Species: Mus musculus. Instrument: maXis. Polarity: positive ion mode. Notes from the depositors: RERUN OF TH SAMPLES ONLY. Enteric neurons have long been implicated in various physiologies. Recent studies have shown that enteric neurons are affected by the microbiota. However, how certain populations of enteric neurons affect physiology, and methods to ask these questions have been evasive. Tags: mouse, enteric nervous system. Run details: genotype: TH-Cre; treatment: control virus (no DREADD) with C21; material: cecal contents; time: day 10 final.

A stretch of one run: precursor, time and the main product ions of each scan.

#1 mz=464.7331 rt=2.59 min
362.207;100
425.243;63
318.215;53
423.257;50
191.118;26
363.209;24
201.126;24
380.216;20
84.081;17
320.190;16

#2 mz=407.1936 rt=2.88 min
407.191;100
349.184;17
310.152;9
86.094;7
110.071;7
140.070;6
155.069;5
84.082;5
275.149;5

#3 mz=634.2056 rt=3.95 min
536.235;100
537.240;30
538.234;11
554.248;10
520.266;6
333.060;4
555.245;3
367.055;3
518.225;3
542.254;3

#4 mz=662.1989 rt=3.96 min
542.253;100
662.194;25
543.260;21
622.025;11
546.232;10
129.103;7
86.094;7
660.194;6
527.245;6
323.184;6

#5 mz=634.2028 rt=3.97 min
536.237;100
537.236;34
538.232;12
554.249;10
347.152;6
540.228;5
180.103;5
145.095;5
373.130;5
120.079;4

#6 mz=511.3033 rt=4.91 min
511.303;100
149.135;4

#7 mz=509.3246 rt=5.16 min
509.322;100
481.240;6

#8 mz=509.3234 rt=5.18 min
509.317;100
467.317;22
145.102;14
392.852;12

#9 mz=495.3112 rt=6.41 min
495.307;100
493.276;27
313.269;16
107.086;13
346.919;12
184.073;12
384.883;11

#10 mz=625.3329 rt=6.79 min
622.029;100
623.032;24
540.007;12
558.017;5
477.989;4
393.972;3
475.990;2
455.989;2
541.009;2
625.331;2

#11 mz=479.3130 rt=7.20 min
479.312;100
327.177;7
476.325;6
197.079;5

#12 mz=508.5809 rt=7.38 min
508.582;100
284.337;2

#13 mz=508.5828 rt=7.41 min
508.581;100
80.948;2
468.993;2

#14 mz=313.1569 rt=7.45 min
177.127;100
161.096;32
207.053;29
189.042;19
163.029;13
178.131;12
311.116;8
119.002;7
145.018;7
100.990;6

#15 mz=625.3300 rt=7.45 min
622.029;100
623.031;26
540.005;11
625.333;5
477.988;5
558.018;4
455.986;3
475.990;2

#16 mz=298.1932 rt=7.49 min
239.158;100
95.085;81
121.102;73
248.159;36
145.103;34
210.143;34
253.113;33

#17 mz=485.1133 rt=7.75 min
485.113;100
319.113;6

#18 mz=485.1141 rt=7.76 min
485.112;100
485.339;4

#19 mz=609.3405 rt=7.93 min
609.340;100
607.320;5
200.953;1
283.263;1

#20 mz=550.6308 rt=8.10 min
550.629;100
549.260;5

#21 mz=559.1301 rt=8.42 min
559.131;100
283.257;3
225.037;3

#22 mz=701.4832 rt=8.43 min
701.481;100
133.084;4

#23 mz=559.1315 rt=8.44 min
559.131;100
223.063;3
184.886;3
301.210;2
423.078;2

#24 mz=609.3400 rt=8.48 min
609.339;100
607.326;2
200.954;2
594.686;1

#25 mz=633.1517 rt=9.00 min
633.149;100
184.886;3
356.071;2
357.066;2
355.070;2
301.059;2
242.848;2
137.059;1
197.080;1
331.097;1

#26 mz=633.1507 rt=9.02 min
633.149;100
355.067;4
356.071;2
223.064;2
184.891;2
357.061;2
301.060;1
225.063;1
283.051;1
226.044;1

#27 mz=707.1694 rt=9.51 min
707.167;100
357.064;2
356.067;2
355.072;2
73.047;2
299.063;2
361.024;1
431.091;1
82.946;1
373.098;1

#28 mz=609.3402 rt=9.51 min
609.340;100
607.331;4
606.435;2
209.076;1
284.814;1
80.948;1
184.887;1
242.852;1

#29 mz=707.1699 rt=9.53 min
707.170;100
357.070;3
184.890;3
355.072;3
224.066;3
242.846;2
225.043;2
282.053;1
223.059;1
692.598;1

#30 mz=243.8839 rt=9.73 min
124.086;100
148.085;37
165.115;15
228.892;9
107.061;9
210.884;8
185.083;7
184.889;6

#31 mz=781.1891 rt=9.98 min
781.186;100
357.070;10
355.067;8
356.074;8
299.066;7
301.058;5
223.062;4
373.098;4
358.069;4
300.062;3

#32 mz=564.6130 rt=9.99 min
564.607;100
310.310;52
282.279;38
299.308;16
327.335;15
281.298;11
184.891;10
309.326;9
311.311;9
283.280;9

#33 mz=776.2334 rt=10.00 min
355.070;100
299.063;49
223.063;38
371.106;37
356.069;34
285.010;31
429.090;25
357.070;23
281.054;20
359.028;19

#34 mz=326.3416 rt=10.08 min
326.341;100
233.899;16
261.899;10
220.868;8
238.883;7
215.890;7
230.870;6
243.883;6
235.895;6
245.882;5

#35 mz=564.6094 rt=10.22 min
564.609;100
310.309;10
282.279;8
80.949;3
299.305;3
281.298;3
251.092;2
311.310;2
562.394;2
312.333;2

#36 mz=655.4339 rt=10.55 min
655.433;100
460.295;71
445.273;23
461.300;20
446.274;4
443.294;4
462.302;3
417.243;2
478.310;2
228.152;2

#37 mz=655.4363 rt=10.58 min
655.435;100
460.297;73
461.299;30
445.270;27
446.278;8
653.367;4
462.304;4
137.057;3
443.292;3
80.947;3

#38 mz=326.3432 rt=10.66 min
326.342;100
233.900;40
215.890;27
261.895;19
243.882;15
230.867;13
126.968;10
245.877;9
251.909;9
217.889;8

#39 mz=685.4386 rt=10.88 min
685.439;100
255.121;6
683.636;6
407.294;5
683.439;4
683.301;4
253.100;4
197.080;4
209.075;4
80.949;4

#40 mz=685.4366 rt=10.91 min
685.435;100
407.306;5
683.631;5
171.014;4
408.300;4
251.119;4
683.485;3
242.848;3
683.422;3

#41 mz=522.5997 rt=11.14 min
522.599;100
520.593;3
123.042;2
163.071;2
162.998;2
270.318;2
231.074;2
207.098;2
520.256;2
139.076;1

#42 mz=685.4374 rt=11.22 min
685.436;100

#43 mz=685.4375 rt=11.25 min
685.436;100

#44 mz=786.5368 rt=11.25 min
124.087;100
607.393;37
551.328;35
663.452;30
495.265;26
122.097;25
664.458;19
608.395;17
552.334;12
496.267;7

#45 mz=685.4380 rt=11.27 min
685.436;100

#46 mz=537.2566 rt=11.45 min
282.280;100
534.598;45
537.253;24
535.600;22
299.310;18
281.294;17
283.282;13
327.176;9
123.043;7
477.235;6

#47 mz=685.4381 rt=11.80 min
685.436;100
407.303;4
237.108;3
291.159;2
683.631;2
90.978;2
216.923;2
80.948;2
245.080;2
175.033;2
